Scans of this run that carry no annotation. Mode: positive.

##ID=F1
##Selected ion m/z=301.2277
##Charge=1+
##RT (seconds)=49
Peak m/z;RA
206.8971;15.1
244.9103;48.4
245.1466;100.0
246.1413;4.6
283.1495;37.7
287.0532;5.8
//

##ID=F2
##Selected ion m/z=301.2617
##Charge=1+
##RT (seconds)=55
Peak m/z;RA
244.2101;8.8
244.9869;100.0
283.9792;1.2
//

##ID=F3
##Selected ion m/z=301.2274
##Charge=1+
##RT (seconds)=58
Peak m/z;RA
225.8358;22.3
230.1475;19.1
245.0731;100.0
//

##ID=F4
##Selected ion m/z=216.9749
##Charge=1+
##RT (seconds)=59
Peak m/z;RA
204.7418;100.0
206.5544;28.7
213.7413;31.8
//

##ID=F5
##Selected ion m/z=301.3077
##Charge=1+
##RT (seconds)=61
Peak m/z;RA
201.0702;43.7
245.0673;100.0
256.1796;25.2
278.9290;15.7
283.1353;50.2
//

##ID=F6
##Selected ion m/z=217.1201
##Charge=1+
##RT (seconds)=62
Peak m/z;RA
202.0547;100.0
//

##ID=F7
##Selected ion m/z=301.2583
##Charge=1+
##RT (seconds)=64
Peak m/z;RA
245.0665;100.0
287.0207;16.7
//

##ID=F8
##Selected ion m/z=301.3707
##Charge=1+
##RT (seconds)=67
Peak m/z;RA
240.9492;2.0
241.2108;42.5
245.0828;100.0
269.1761;12.9
//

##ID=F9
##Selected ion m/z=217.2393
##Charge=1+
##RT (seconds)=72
Peak m/z;RA
215.5541;100.0
//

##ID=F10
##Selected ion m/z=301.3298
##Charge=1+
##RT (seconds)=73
Peak m/z;RA
245.0187;100.0
284.0230;9.2
284.6769;4.1
//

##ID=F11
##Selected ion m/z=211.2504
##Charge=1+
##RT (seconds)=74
Peak m/z;RA
200.1168;100.0
//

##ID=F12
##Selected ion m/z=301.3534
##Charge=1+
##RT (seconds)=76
Peak m/z;RA
244.9998;100.0
259.9353;81.0
283.3240;5.3
//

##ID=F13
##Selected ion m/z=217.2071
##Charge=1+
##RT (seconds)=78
Peak m/z;RA
200.8345;67.4
206.0543;100.0
//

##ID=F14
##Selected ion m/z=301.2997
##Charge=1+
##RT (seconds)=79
Peak m/z;RA
227.1150;3.2
245.0294;100.0
272.2410;10.9
284.2422;27.0
//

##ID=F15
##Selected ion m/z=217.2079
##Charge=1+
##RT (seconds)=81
Peak m/z;RA
205.0548;100.0
//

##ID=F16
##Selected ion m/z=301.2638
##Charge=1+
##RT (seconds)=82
Peak m/z;RA
245.1168;100.0
245.9293;68.8
262.8354;33.6
278.9854;9.6
296.9296;99.5
//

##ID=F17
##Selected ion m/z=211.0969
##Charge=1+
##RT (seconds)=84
Peak m/z;RA
201.4603;39.0
202.0856;100.0
//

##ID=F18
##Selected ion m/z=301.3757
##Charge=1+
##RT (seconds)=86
Peak m/z;RA
230.1796;9.4
242.1167;14.4
245.0168;100.0
265.1793;16.0
282.8037;4.8
285.3041;8.8
//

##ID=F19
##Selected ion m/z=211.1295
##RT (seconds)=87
Peak m/z;RA
201.9601;100.0
//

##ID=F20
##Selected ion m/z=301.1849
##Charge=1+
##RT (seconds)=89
Peak m/z;RA
240.0857;45.9
245.0464;100.0
245.1621;8.4
246.0233;28.1
259.9914;18.4
//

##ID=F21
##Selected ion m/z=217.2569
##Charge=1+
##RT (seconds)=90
Peak m/z;RA
205.4567;100.0
//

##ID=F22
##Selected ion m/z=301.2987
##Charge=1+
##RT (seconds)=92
Peak m/z;RA
244.9292;39.2
245.1695;4.7
246.0545;100.0
255.0534;19.9
295.9886;11.9
//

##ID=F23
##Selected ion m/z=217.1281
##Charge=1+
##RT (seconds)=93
Peak m/z;RA
202.9298;100.0
206.9924;90.8
//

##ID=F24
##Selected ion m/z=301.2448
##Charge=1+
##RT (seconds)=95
Peak m/z;RA
244.9903;100.0
245.1582;8.5
245.2835;11.4
264.0532;27.2
268.9919;52.1
283.0429;74.2
//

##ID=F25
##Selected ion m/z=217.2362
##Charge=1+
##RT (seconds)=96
Peak m/z;RA
202.9838;100.0
203.2498;50.4
//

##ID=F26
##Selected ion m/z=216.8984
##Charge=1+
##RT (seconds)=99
Peak m/z;RA
207.1159;100.0
//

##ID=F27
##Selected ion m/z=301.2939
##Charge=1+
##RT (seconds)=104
Peak m/z;RA
241.1774;9.5
244.9548;24.4
246.1096;100.0
283.2108;15.1
//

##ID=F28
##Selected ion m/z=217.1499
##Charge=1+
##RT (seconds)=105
Peak m/z;RA
209.0551;100.0
//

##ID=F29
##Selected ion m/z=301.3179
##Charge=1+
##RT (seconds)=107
Peak m/z;RA
245.0291;100.0
283.1480;15.5
298.2423;38.5
299.1173;46.1
//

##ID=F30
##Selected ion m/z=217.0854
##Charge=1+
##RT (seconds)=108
Peak m/z;RA
215.0235;100.0
//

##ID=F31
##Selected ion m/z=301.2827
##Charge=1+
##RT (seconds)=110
Peak m/z;RA
203.1167;31.0
216.9608;33.2
245.0176;100.0
277.0547;84.9
283.1794;56.2
284.2286;4.7
284.9008;64.2
//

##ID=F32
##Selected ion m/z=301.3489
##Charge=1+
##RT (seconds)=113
Peak m/z;RA
245.0894;100.0
280.8972;15.4
283.0552;11.5
//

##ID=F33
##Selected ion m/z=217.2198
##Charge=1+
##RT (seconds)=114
Peak m/z;RA
201.8695;100.0
//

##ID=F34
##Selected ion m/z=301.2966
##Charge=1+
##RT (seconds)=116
Peak m/z;RA
245.0544;100.0
285.1486;68.3
298.1152;22.0
//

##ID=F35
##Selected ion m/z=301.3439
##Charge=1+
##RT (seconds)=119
Peak m/z;RA
245.0264;100.0
255.1795;13.2
283.0226;11.5
284.1324;19.5
//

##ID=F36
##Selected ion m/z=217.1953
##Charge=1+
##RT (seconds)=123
Peak m/z;RA
213.0857;100.0
//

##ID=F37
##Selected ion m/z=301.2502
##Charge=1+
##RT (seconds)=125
Peak m/z;RA
245.0542;42.9
255.1485;29.7
282.3045;43.0
287.0839;7.5
298.1798;100.0
//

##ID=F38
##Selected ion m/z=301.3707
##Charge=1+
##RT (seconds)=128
Peak m/z;RA
201.9907;23.1
204.9609;69.9
245.0350;100.0
246.0423;3.0
//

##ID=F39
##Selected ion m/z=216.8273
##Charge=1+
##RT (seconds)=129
Peak m/z;RA
215.0542;100.0
//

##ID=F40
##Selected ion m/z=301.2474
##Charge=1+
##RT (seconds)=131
Peak m/z;RA
245.0670;100.0
256.2734;41.7
283.2393;24.3
288.9551;5.2
//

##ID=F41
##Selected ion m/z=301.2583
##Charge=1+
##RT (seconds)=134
Peak m/z;RA
203.1160;25.7
245.0311;68.5
255.2729;22.7
272.7734;100.0
282.9611;26.9
284.0228;15.4
286.2107;39.2
287.9912;23.1
//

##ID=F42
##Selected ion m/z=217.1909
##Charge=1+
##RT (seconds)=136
Peak m/z;RA
202.8615;100.0
//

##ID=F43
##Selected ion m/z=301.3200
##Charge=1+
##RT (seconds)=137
Peak m/z;RA
229.0852;16.1
230.1158;11.8
243.1794;25.6
245.0817;100.0
246.1479;17.9
264.1134;5.5
//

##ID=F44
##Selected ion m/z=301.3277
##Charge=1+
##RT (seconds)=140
Peak m/z;RA
244.9748;100.0
//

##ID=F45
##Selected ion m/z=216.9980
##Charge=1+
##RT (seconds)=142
Peak m/z;RA
205.5233;100.0
207.8979;43.2
//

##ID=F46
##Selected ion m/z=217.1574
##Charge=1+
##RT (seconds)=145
Peak m/z;RA
216.0385;100.0
//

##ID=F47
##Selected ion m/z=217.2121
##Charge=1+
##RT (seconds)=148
Peak m/z;RA
208.0231;100.0
//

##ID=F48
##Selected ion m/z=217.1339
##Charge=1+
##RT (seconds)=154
Peak m/z;RA
200.8984;33.8
213.9607;100.0
//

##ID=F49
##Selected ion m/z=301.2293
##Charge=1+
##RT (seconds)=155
Peak m/z;RA
229.0230;27.7
244.9946;100.0
245.1002;27.0
//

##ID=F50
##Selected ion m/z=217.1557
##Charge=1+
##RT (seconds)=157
Peak m/z;RA
217.5249;100.0
//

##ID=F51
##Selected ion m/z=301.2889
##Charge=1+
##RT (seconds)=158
Peak m/z;RA
245.0103;100.0
//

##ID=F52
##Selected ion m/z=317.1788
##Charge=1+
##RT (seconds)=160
Peak m/z;RA
243.0544;22.6
248.0546;39.3
254.2104;28.1
261.0857;68.0
281.2733;22.3
285.2419;19.7
297.0185;30.8
299.1123;63.1
302.8671;82.3
303.0947;49.6
304.8986;100.0
306.1168;46.1
//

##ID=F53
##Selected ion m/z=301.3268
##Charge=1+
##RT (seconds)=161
Peak m/z;RA
220.1470;58.9
229.0482;22.1
232.8046;48.5
255.0545;53.1
261.0236;100.0
279.0212;26.5
284.2723;61.4
286.0544;93.0
//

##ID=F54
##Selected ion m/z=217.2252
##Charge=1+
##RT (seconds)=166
Peak m/z;RA
202.8977;100.0
204.9609;69.1
//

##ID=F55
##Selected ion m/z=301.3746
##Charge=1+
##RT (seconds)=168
Peak m/z;RA
200.9290;37.4
244.9917;25.1
277.9294;25.6
278.9297;34.1
281.9648;59.2
283.8850;2.9
286.9795;42.7
298.1172;100.0
298.9290;15.7
//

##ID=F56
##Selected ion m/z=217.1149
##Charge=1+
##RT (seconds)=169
Peak m/z;RA
204.5232;100.0
//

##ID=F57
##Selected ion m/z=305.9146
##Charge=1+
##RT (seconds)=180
Peak m/z;RA
258.9293;14.2
261.1166;63.7
264.8674;20.8
277.1443;14.5
281.7961;100.0
284.8896;58.1
286.9919;21.8
293.1169;43.9
298.7995;3.8
300.8099;44.3
301.1181;76.3
302.3470;4.2
302.8122;49.4
304.3348;19.3
//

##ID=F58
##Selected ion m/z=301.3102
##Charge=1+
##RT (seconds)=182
Peak m/z;RA
204.0547;34.5
215.0233;6.0
245.0187;100.0
257.9297;19.5
259.7714;6.5
277.7433;14.5
280.9924;10.7
283.1156;10.8
286.1493;32.1
292.8671;32.0
295.8330;8.2
298.8042;8.9
//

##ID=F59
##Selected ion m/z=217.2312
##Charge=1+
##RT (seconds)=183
Peak m/z;RA
204.0546;100.0
//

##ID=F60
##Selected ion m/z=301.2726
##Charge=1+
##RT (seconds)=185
Peak m/z;RA
244.9320;100.0
245.1401;30.1
//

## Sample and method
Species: Salinispora
Instrument: amaZon X
Preparation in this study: Crude extracts of Salinispora cultures analysed by LC-MS/MS in positive mode on an amaZon X ion-trap instrument.
Material: crude extract of culture
Method: positive mode, amaZon X ion trap
Project: Salinispora species from Brazil
MassIVE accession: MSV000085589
